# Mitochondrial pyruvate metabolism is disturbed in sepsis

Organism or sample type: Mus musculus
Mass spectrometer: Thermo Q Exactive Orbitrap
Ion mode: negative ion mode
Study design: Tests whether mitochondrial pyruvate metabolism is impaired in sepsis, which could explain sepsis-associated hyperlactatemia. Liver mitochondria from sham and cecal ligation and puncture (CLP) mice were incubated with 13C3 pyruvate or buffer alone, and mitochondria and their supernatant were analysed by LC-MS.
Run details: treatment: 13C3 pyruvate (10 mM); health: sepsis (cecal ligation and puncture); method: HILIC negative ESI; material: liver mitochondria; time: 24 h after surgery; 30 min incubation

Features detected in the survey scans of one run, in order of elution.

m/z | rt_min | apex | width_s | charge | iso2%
116.972 | 8.88 | 1.4e6 | 7 | - | -
194.095 | 8.88 | 1.4e6 | 8 | - | -
154.928 | 8.88 | 1.3e6 | 14 | - | -
210.090 | 8.88 | 9.0e5 | 8 | - | -
130.957 | 8.88 | 7.8e5 | 8 | - | -
293.931 | 8.88 | 7.8e5 | 8 | - | -
232.087 | 8.88 | 7.0e5 | 5 | - | -
188.866 | 8.88 | 6.6e5 | 13 | - | -
242.077 | 8.88 | 5.7e5 | 10 | - | -
272.154 | 8.88 | 5.2e5 | 5 | - | -
72.993 | 8.89 | 1.7e6 | 65 | - | -
298.141 | 8.89 | 1.2e6 | 8 | 1 | 35
321.229 | 8.89 | 8.3e5 | 9 | 1 | 32
136.892 | 8.89 | 5.5e5 | 5 | - | -
163.840 | 8.89 | 5.2e5 | 5 | - | -
310.105 | 8.89 | 5.2e5 | 8 | - | -
165.837 | 8.89 | 4.9e5 | 5 | - | -
229.082 | 8.90 | 1.5e6 | 13 | - | -
377.084 | 8.90 | 1.0e6 | 8 | - | -
326.063 | 8.90 | 9.1e5 | 14 | - | -
91.031 | 8.91 | 8.9e5 | 3 | - | -
338.107 | 8.91 | 5.6e5 | 12 | - | -
149.993 | 8.91 | 5.2e5 | 16 | - | -
89.024 | 8.92 | 1.1e7 | 5 | - | -
115.921 | 8.92 | 1.1e7 | 3 | - | -
139.080 | 8.92 | 1.0e7 | 3 | - | -
122.907 | 8.93 | 8.2e5 | 27 | - | -
140.917 | 8.93 | 4.9e5 | 27 | - | -
130.014 | 8.94 | 1.6e6 | 14 | - | -
227.139 | 8.95 | 7.9e6 | 30 | 1 | -
187.072 | 8.95 | 1.2e6 | 13 | - | -
207.975 | 8.96 | 2.7e6 | 12 | - | -
113.024 | 8.96 | 2.3e6 | 23 | - | -
188.022 | 8.96 | 1.1e6 | 14 | - | -
116.035 | 8.96 | 6.7e5 | 76 | - | -
208.973 | 8.97 | 2.3e6 | 13 | - | -
190.011 | 8.97 | 1.6e6 | 11 | - | -
211.993 | 8.98 | 2.1e6 | 11 | - | -
174.037 | 8.99 | 6.2e6 | 14 | - | -
207.058 | 8.99 | 2.3e6 | 9 | - | -
209.970 | 8.99 | 1.0e6 | 12 | - | -
94.039 | 8.99 | 5.5e5 | 10 | - | -
204.965 | 8.99 | 5.5e5 | 14 | - | -
205.962 | 8.99 | 5.1e5 | 15 | - | -
204.047 | 9.00 | 9.1e5 | 10 | - | -
177.012 | 9.00 | 7.5e5 | 14 | - | -
138.077 | 9.00 | 7.0e5 | 11 | - | -
243.098 | 9.01 | 1.4e6 | 22 | - | -
290.087 | 9.02 | 1.1e7 | 13 | 1 | -
218.063 | 9.02 | 1.1e6 | 14 | - | -
221.083 | 9.02 | 6.1e5 | 13 | - | -
256.040 | 9.02 | 5.1e5 | 14 | - | -
434.149 | 9.02 | 4.9e5 | 13 | - | -
115.921 | 9.03 | 1.3e7 | 6 | - | -
138.074 | 9.03 | 2.0e6 | 13 | - | -
372.089 | 9.03 | 7.6e5 | 13 | - | -
368.151 | 9.03 | 5.3e5 | 70 | - | -
128.035 | 9.06 | 1.5e7 | 14 | 1 | -
99.009 | 9.06 | 1.6e6 | 7 | - | -
171.027 | 9.06 | 1.5e6 | 21 | - | -
137.068 | 9.06 | 4.9e5 | 10 | - | -
115.921 | 9.07 | 1.4e7 | 6 | - | -
203.082 | 9.07 | 3.9e6 | 17 | - | -
202.032 | 9.07 | 1.2e6 | 15 | - | -
144.045 | 9.07 | 7.2e5 | 22 | - | -
144.030 | 9.07 | 6.5e5 | 16 | - | -
210.038 | 9.07 | 5.1e5 | 11 | - | -
245.113 | 9.12 | 6.0e6 | 18 | 1 | -
235.973 | 9.14 | 1.4e7 | 38 | - | -
236.970 | 9.14 | 8.4e6 | 39 | - | -
161.045 | 9.14 | 4.0e6 | 221 | - | -
100.004 | 9.14 | 6.3e5 | 147 | - | -
137.024 | 9.15 | 6.4e5 | 170 | - | -
401.128 | 9.17 | 3.5e6 | 55 | - | -
302.232 | 9.17 | 1.5e6 | 58 | - | -
158.046 | 9.17 | 6.2e5 | 67 | - | -
264.108 | 9.19 | 1.1e7 | 15 | 1 | -
286.089 | 9.19 | 1.5e6 | 14 | - | -
229.011 | 9.20 | 5.6e6 | 16 | - | -
206.967 | 9.20 | 5.4e5 | 53 | - | -
105.047 | 9.21 | 9.3e5 | 4 | - | -
100.040 | 9.21 | 5.1e5 | 245 | - | -
145.062 | 9.24 | 1.1e6 | 59 | - | -
164.895 | 9.24 | 5.4e5 | 59 | - | -
346.294 | 9.25 | 5.5e5 | 44 | - | -
186.077 | 9.26 | 7.3e5 | 156 | - | -
289.032 | 9.27 | 1.0e6 | 16 | - | -
157.012 | 9.27 | 8.4e5 | 52 | - | -
341.106 | 9.28 | 1.8e6 | 55 | 1 | -
249.054 | 9.29 | 1.7e6 | 15 | - | -
259.021 | 9.31 | 8.3e5 | 24 | - | -
99.009 | 9.32 | 1.8e6 | 14 | - | -
223.019 | 9.33 | 1.9e6 | 51 | - | -
172.958 | 9.33 | 1.2e6 | 50 | - | -
156.895 | 9.33 | 8.2e5 | 53 | - | -
139.038 | 9.33 | 7.1e5 | 46 | - | -
274.128 | 9.33 | 6.5e5 | 54 | - | -
185.043 | 9.34 | 3.8e6 | 52 | - | -
86.061 | 9.34 | 6.6e5 | 57 | - | -
136.991 | 9.34 | 6.0e5 | 37 | - | -
199.058 | 9.35 | 4.9e5 | 40 | - | -
105.047 | 9.36 | 4.7e6 | 6 | - | -
117.056 | 9.38 | 5.2e6 | 54 | - | -
228.160 | 9.38 | 5.6e5 | 64 | - | -
107.053 | 9.39 | 1.5e7 | 6 | - | -
169.017 | 9.39 | 1.9e6 | 36 | - | -
136.040 | 9.39 | 9.0e5 | 454 | - | -
213.037 | 9.39 | 8.0e5 | 42 | - | -
265.118 | 9.42 | 2.3e6 | 23 | 1 | -
300.038 | 9.42 | 1.6e6 | 32 | 1 | -
402.132 | 9.42 | 5.5e5 | 55 | - | -
188.092 | 9.43 | 1.4e6 | 67 | - | -
345.273 | 9.43 | 6.2e5 | 53 | - | -
238.869 | 9.44 | 6.0e5 | 48 | - | -
158.893 | 9.44 | 4.9e5 | 60 | - | -
105.047 | 9.45 | 7.9e6 | 11 | 1 | -
143.991 | 9.45 | 1.3e6 | 44 | - | -
147.020 | 9.45 | 9.9e5 | 469 | - | -
240.870 | 9.45 | 8.1e5 | 54 | - | -
162.019 | 9.45 | 8.1e5 | 299 | - | -
234.871 | 9.45 | 5.6e5 | 51 | - | -
189.056 | 9.46 | 3.7e6 | 17 | - | -
187.049 | 9.46 | 1.4e6 | 17 | - | -
237.870 | 9.46 | 5.9e5 | 51 | - | -
217.051 | 9.47 | 7.5e5 | 16 | - | -
234.134 | 9.48 | 1.3e6 | 57 | - | -
222.994 | 9.50 | 5.1e5 | 18 | - | -
171.006 | 9.51 | 5.0e6 | 19 | - | -
99.009 | 9.51 | 1.7e6 | 3 | - | -
162.893 | 9.51 | 1.3e6 | 59 | - | -
159.894 | 9.51 | 9.5e5 | 56 | - | -
168.066 | 9.51 | 8.4e5 | 146 | - | -
99.009 | 9.55 | 1.6e6 | 4 | - | -
204.903 | 9.55 | 6.7e5 | 55 | - | -
505.269 | 9.57 | 1.3e6 | 18 | - | -
362.992 | 9.57 | 6.5e5 | 17 | - | -
404.052 | 9.57 | 5.3e5 | 14 | - | -
410.060 | 9.57 | 5.1e5 | 14 | - | -
110.025 | 9.57 | 4.8e5 | 68 | - | -
130.944 | 9.59 | 8.3e6 | 44 | - | -
328.056 | 9.59 | 8.2e6 | 18 | 1 | 5
360.121 | 9.59 | 7.9e5 | 14 | - | -
160.893 | 9.60 | 8.9e5 | 60 | - | -
272.088 | 9.60 | 8.7e5 | 16 | - | -
101.934 | 9.60 | 6.4e5 | 58 | - | -
307.072 | 9.60 | 5.9e5 | 18 | - | -
122.025 | 9.61 | 5.4e6 | 133 | - | -
169.012 | 9.61 | 3.1e6 | 46 | - | -
142.051 | 9.61 | 7.3e5 | 84 | - | -
307.074 | 9.61 | 6.0e5 | 10 | - | -
234.975 | 9.62 | 1.3e7 | 14 | - | -
119.035 | 9.62 | 6.3e6 | 96 | - | -
115.040 | 9.62 | 3.7e6 | 126 | - | -
113.024 | 9.62 | 2.5e6 | 61 | - | -
235.108 | 9.62 | 1.7e6 | 17 | 1 | -
197.006 | 9.62 | 7.2e5 | 36 | - | -
117.919 | 9.62 | 5.6e5 | 63 | - | -
308.079 | 9.63 | 8.5e5 | 17 | - | -
541.306 | 9.63 | 4.8e5 | 15 | - | -
138.067 | 9.65 | 4.4e6 | 16 | - | -
134.894 | 9.65 | 1.0e6 | 56 | - | -
189.040 | 9.65 | 5.6e5 | 21 | - | -
101.024 | 9.66 | 1.1e7 | 53 | - | -
75.009 | 9.66 | 1.0e7 | 92 | - | -
99.926 | 9.66 | 2.3e6 | 64 | - | -
145.050 | 9.66 | 2.1e6 | 93 | - | -
161.894 | 9.66 | 5.4e5 | 55 | - | -
128.950 | 9.66 | 4.9e5 | 51 | - | -
161.913 | 9.67 | 1.2e6 | 39 | - | -
166.018 | 9.67 | 1.1e6 | 14 | - | -
432.046 | 9.68 | 7.8e5 | 31 | - | -
171.986 | 9.70 | 7.3e5 | 39 | - | -
300.047 | 9.71 | 1.1e6 | 22 | - | -
116.921 | 9.72 | 2.2e6 | 61 | - | -
113.926 | 9.72 | 1.0e6 | 61 | - | -
220.982 | 9.72 | 7.6e5 | 13 | - | -
289.122 | 9.73 | 1.7e6 | 15 | 1 | -
130.944 | 9.74 | 9.2e6 | 19 | - | -
131.035 | 9.74 | 3.0e6 | 104 | - | -
117.019 | 9.74 | 2.6e6 | 69 | - | -
99.009 | 9.74 | 1.8e6 | 3 | - | -
131.944 | 9.74 | 1.1e6 | 60 | - | -
214.181 | 9.74 | 7.0e5 | 40 | - | -
100.933 | 9.75 | 6.1e6 | 61 | - | -
94.981 | 9.75 | 5.8e6 | 17 | - | -
132.923 | 9.75 | 1.9e6 | 61 | - | -
108.996 | 9.75 | 1.6e6 | 14 | - | -
160.061 | 9.75 | 9.6e5 | 30 | - | -
288.119 | 9.76 | 1.5e7 | 15 | - | -
310.100 | 9.76 | 1.3e6 | 14 | 1 | -
304.032 | 9.76 | 8.8e5 | 17 | - | -
142.047 | 9.76 | 8.6e5 | 11 | - | -
78.959 | 9.77 | 9.0e6 | 20 | - | -
192.988 | 9.77 | 2.4e6 | 12 | - | -
171.030 | 9.77 | 9.7e5 | 62 | - | -
352.156 | 9.77 | 8.6e5 | 45 | - | -
188.962 | 9.77 | 5.6e5 | 13 | - | -
149.064 | 9.81 | 1.9e6 | 17 | - | -
216.047 | 9.82 | 1.4e6 | 9 | - | -
254.024 | 9.82 | 7.5e5 | 10 | - | -
188.017 | 9.82 | 5.6e5 | 39 | - | -
105.038 | 9.83 | 6.1e6 | 14 | - | -
147.057 | 9.83 | 2.7e6 | 17 | 1 | -
103.031 | 9.83 | 2.4e6 | 14 | - | -
151.071 | 9.83 | 2.2e6 | 16 | - | -
150.067 | 9.83 | 1.8e6 | 17 | - | -
147.977 | 9.83 | 8.1e5 | 12 | - | -
170.042 | 9.83 | 6.0e5 | 12 | - | -
200.016 | 9.84 | 3.9e6 | 10 | 1 | -
99.009 | 9.84 | 1.5e6 | 54 | - | -
174.996 | 9.85 | 2.3e6 | 12 | - | -
173.052 | 9.85 | 1.1e6 | 9 | - | -
349.231 | 9.85 | 7.4e5 | 12 | - | -
172.022 | 9.86 | 1.1e7 | 12 | 1 | -
223.993 | 9.86 | 3.7e6 | 10 | - | -
209.977 | 9.86 | 1.2e6 | 43 | - | -
285.028 | 9.86 | 7.9e5 | 9 | - | -
432.134 | 9.87 | 2.5e6 | 11 | 1 | -
352.206 | 9.87 | 6.3e5 | 14 | - | -
265.979 | 9.88 | 1.5e6 | 12 | - | -
266.977 | 9.88 | 1.0e6 | 11 | - | -
186.006 | 9.89 | 2.1e6 | 10 | - | -
205.959 | 9.89 | 4.9e5 | 11 | - | -
296.984 | 9.90 | 1.4e6 | 11 | - | -
365.154 | 9.90 | 5.9e5 | 14 | - | -
267.975 | 9.90 | 5.8e5 | 12 | - | -
187.995 | 9.91 | 1.3e6 | 34 | - | -
298.979 | 9.91 | 5.8e5 | 10 | - | -
316.033 | 9.92 | 2.1e6 | 9 | - | -
297.982 | 9.92 | 9.0e5 | 13 | - | -
202.011 | 9.93 | 3.4e6 | 11 | - | -
202.023 | 9.93 | 2.2e6 | 51 | - | -
219.000 | 9.93 | 7.7e5 | 50 | - | -
205.030 | 9.93 | 5.8e5 | 25 | - | -
328.986 | 9.94 | 1.2e6 | 33 | - | -
130.051 | 9.94 | 6.9e5 | 77 | - | -
147.030 | 9.94 | 5.0e5 | 3 | - | -
380.236 | 9.95 | 6.9e6 | 17 | 1 | -
327.988 | 9.95 | 1.0e6 | 23 | - | -
265.138 | 9.95 | 6.9e5 | 15 | - | -
432.268 | 9.95 | 6.8e5 | 11 | - | -
364.241 | 9.95 | 5.9e5 | 14 | - | -
108.029 | 9.97 | 1.2e7 | 5 | - | -
181.045 | 10.00 | 3.9e6 | 5 | - | -
212.074 | 10.02 | 5.1e6 | 6 | - | -
92.023 | 10.05 | 5.4e6 | 10 | - | -
217.065 | 10.07 | 2.5e6 | 4 | - | -
119.035 | 10.08 | 4.7e6 | 11 | - | -
131.035 | 10.10 | 2.4e6 | 5 | - | -
212.074 | 10.13 | 5.3e6 | 5 | - | -
122.045 | 10.13 | 4.6e6 | 11 | - | -
89.770 | 10.13 | 5.2e5 | 13 | - | -
145.050 | 10.14 | 2.0e6 | 6 | - | -
113.024 | 10.16 | 1.7e6 | 7 | - | -
416.258 | 10.17 | 4.9e5 | 17 | - | -
138.067 | 10.19 | 2.5e6 | 4 | - | -
107.026 | 10.20 | 8.9e5 | 27 | - | -
398.247 | 10.21 | 8.6e5 | 23 | - | -
239.047 | 10.21 | 6.5e5 | 18 | - | -
189.944 | 10.22 | 1.2e6 | 31 | - | -
221.037 | 10.22 | 1.2e6 | 22 | - | -
199.055 | 10.23 | 1.1e7 | 12 | - | -
252.071 | 10.23 | 5.8e5 | 32 | - | -
180.041 | 10.23 | 5.0e5 | 22 | - | -
122.045 | 10.24 | 5.4e6 | 7 | - | -
181.045 | 10.25 | 8.3e6 | 18 | - | -
217.065 | 10.25 | 5.8e6 | 14 | - | -
198.052 | 10.25 | 6.1e5 | 21 | - | -
259.021 | 10.26 | 8.7e5 | 16 | - | -
273.037 | 10.26 | 7.0e5 | 18 | - | -
212.074 | 10.27 | 5.8e6 | 6 | - | -
231.081 | 10.27 | 2.0e6 | 26 | - | -
90.041 | 10.27 | 1.0e6 | 3 | - | -
221.969 | 10.28 | 7.2e5 | 22 | - | -
122.045 | 10.29 | 5.2e6 | 15 | - | -
161.045 | 10.29 | 3.1e6 | 5 | - | -
144.006 | 10.29 | 6.6e5 | 26 | - | -
207.954 | 10.29 | 6.0e5 | 16 | - | -
87.045 | 10.30 | 1.6e6 | 7 | - | -
169.062 | 10.30 | 8.1e5 | 215 | - | -
89.771 | 10.30 | 4.8e5 | 7 | - | -
295.992 | 10.31 | 5.7e5 | 30 | - | -
199.055 | 10.32 | 1.0e7 | 6 | 1 | -
270.081 | 10.32 | 7.4e5 | 48 | - | -
163.003 | 10.33 | 5.4e5 | 6 | - | -
131.035 | 10.35 | 2.8e6 | 9 | - | -
662.101 | 10.35 | 9.7e5 | 17 | 1 | -
119.035 | 10.37 | 4.6e6 | 10 | - | -
90.041 | 10.38 | 1.3e6 | 6 | - | -
90.030 | 10.38 | 5.5e5 | 6 | - | -
90.007 | 10.38 | 5.2e5 | 10 | - | -
138.067 | 10.40 | 1.1e7 | 8 | - | -
404.103 | 10.40 | 4.9e5 | 82 | - | -
91.023 | 10.42 | 9.4e5 | 13 | - | -
89.996 | 10.44 | 1.1e6 | 9 | - | -
90.023 | 10.44 | 1.0e6 | 9 | - | -
90.042 | 10.44 | 7.3e5 | 3 | - | -
90.010 | 10.48 | 8.1e5 | 6 | - | -
212.074 | 10.49 | 6.0e6 | 10 | - | -
131.035 | 10.49 | 3.0e6 | 7 | - | -
146.966 | 10.49 | 1.9e6 | 15 | - | -
137.064 | 10.49 | 8.7e5 | 14 | - | -
575.348 | 10.50 | 5.8e5 | 13 | - | -
340.116 | 10.52 | 1.4e6 | 13 | - | -
313.098 | 10.52 | 8.0e5 | 13 | - | -
147.030 | 10.53 | 5.0e5 | 10 | - | -
368.147 | 10.56 | 2.0e6 | 12 | 1 | -
115.921 | 10.57 | 1.1e7 | 7 | - | -
116.928 | 10.57 | 1.0e7 | 11 | - | -
87.009 | 10.59 | 1.5e7 | 9 | - | -
172.022 | 10.59 | 6.8e6 | 6 | - | -
229.011 | 10.59 | 3.1e6 | 25 | 1 | -
277.121 | 10.59 | 1.5e6 | 14 | 1 | -
265.138 | 10.60 | 9.8e5 | 19 | - | -
249.144 | 10.60 | 5.2e5 | 23 | - | -
316.033 | 10.61 | 2.1e6 | 13 | - | -
266.977 | 10.61 | 5.1e5 | 17 | - | -
90.028 | 10.62 | 5.3e5 | 7 | - | -
432.134 | 10.63 | 1.7e6 | 20 | 1 | -
90.021 | 10.64 | 2.4e6 | 14 | - | -
113.024 | 10.64 | 2.3e6 | 29 | 1 | -
265.980 | 10.64 | 7.9e5 | 15 | - | -
352.206 | 10.65 | 5.9e5 | 16 | - | -
89.015 | 10.66 | 9.1e6 | 11 | - | -
349.158 | 10.66 | 5.0e5 | 17 | - | -
171.030 | 10.66 | 5.0e5 | 10 | - | -
103.040 | 10.67 | 1.4e7 | 9 | - | -
186.006 | 10.67 | 1.9e6 | 16 | - | -
285.029 | 10.67 | 7.0e5 | 14 | - | -
188.016 | 10.71 | 5.1e5 | 24 | - | -
172.022 | 10.72 | 1.1e7 | 27 | 1 | -
200.016 | 10.72 | 5.8e6 | 30 | 1 | -
174.996 | 10.72 | 3.3e6 | 25 | - | -
216.047 | 10.72 | 1.5e6 | 22 | - | -
78.959 | 10.73 | 1.2e6 | 58 | - | -
193.082 | 10.74 | 8.8e5 | 139 | - | -
254.024 | 10.76 | 7.4e5 | 29 | - | -
405.213 | 10.76 | 4.8e5 | 14 | 1 | -
147.030 | 10.78 | 4.9e5 | 6 | - | -
208.064 | 10.80 | 8.0e5 | 75 | - | -
156.895 | 10.80 | 6.1e5 | 202 | - | -
96.970 | 10.85 | 4.8e6 | 80 | - | -
234.975 | 10.85 | 2.7e6 | 53 | - | -
205.071 | 10.85 | 1.3e6 | 84 | - | -
236.970 | 10.85 | 1.1e6 | 47 | - | -
318.227 | 10.86 | 1.4e6 | 85 | 1 | -
90.017 | 10.86 | 9.5e5 | 5 | - | -
145.062 | 10.86 | 8.0e5 | 99 | - | -
160.893 | 10.86 | 7.7e5 | 151 | - | -
235.973 | 10.87 | 1.7e6 | 47 | - | -
201.025 | 10.87 | 9.0e5 | 62 | - | -
146.046 | 10.87 | 8.6e5 | 77 | - | -
101.024 | 10.91 | 1.2e7 | 22 | - | -
130.944 | 10.91 | 9.9e6 | 24 | - | -
75.009 | 10.91 | 7.2e6 | 112 | - | -
119.035 | 10.91 | 5.3e6 | 128 | - | -
194.095 | 10.91 | 6.1e5 | 65 | - | -
155.002 | 10.94 | 7.0e6 | 20 | - | -
151.071 | 10.95 | 4.5e6 | 19 | - | -
150.067 | 10.95 | 1.6e6 | 17 | - | -
149.064 | 10.95 | 1.3e6 | 19 | - | -
148.061 | 10.95 | 1.2e6 | 17 | - | -
162.893 | 10.95 | 1.1e6 | 157 | - | -
133.060 | 10.95 | 7.0e5 | 16 | - | -
143.991 | 10.97 | 1.1e6 | 51 | - | -
171.986 | 10.97 | 1.0e6 | 39 | - | -
401.128 | 10.97 | 1.8e6 | 85 | - | -
341.107 | 10.98 | 8.2e5 | 80 | - | -
171.030 | 11.00 | 5.1e5 | 94 | - | -
130.944 | 11.01 | 1.0e7 | 6 | - | -
117.056 | 11.01 | 5.7e6 | 25 | - | -
169.012 | 11.01 | 4.0e6 | 54 | 1 | -
185.043 | 11.01 | 1.8e6 | 70 | - | -
197.006 | 11.01 | 1.3e6 | 37 | - | -
161.913 | 11.01 | 1.2e6 | 49 | - | -
155.002 | 11.02 | 7.4e6 | 6 | - | -
122.025 | 11.02 | 4.4e6 | 201 | - | -
136.061 | 11.02 | 7.6e5 | 15 | - | -
240.870 | 11.03 | 5.0e5 | 100 | - | -
89.043 | 11.08 | 2.3e6 | 17 | - | -
136.052 | 11.09 | 2.0e6 | 18 | - | -
91.058 | 11.09 | 1.4e6 | 17 | - | -
101.024 | 11.10 | 1.3e7 | 10 | - | -
72.993 | 11.16 | 9.4e5 | 118 | - | -
159.894 | 11.16 | 7.2e5 | 152 | - | -
234.134 | 11.18 | 1.6e6 | 105 | - | -
405.030 | 11.18 | 5.4e5 | 20 | - | -
130.944 | 11.19 | 1.1e7 | 9 | - | -
155.002 | 11.19 | 8.3e6 | 10 | - | -
89.024 | 11.19 | 4.9e6 | 133 | - | -
161.045 | 11.19 | 4.5e6 | 128 | - | -
147.030 | 11.19 | 5.9e5 | 27 | - | -
325.031 | 11.20 | 4.8e5 | 18 | - | -
86.061 | 11.27 | 6.2e5 | 88 | - | -
130.051 | 11.28 | 5.3e5 | 186 | - | -
147.030 | 11.30 | 5.2e5 | 13 | - | -
126.905 | 11.30 | 4.9e5 | 17 | - | -
118.927 | 11.31 | 7.4e5 | 130 | - | -
293.149 | 11.31 | 6.2e5 | 39 | - | -
155.035 | 11.31 | 4.8e5 | 53 | - | -
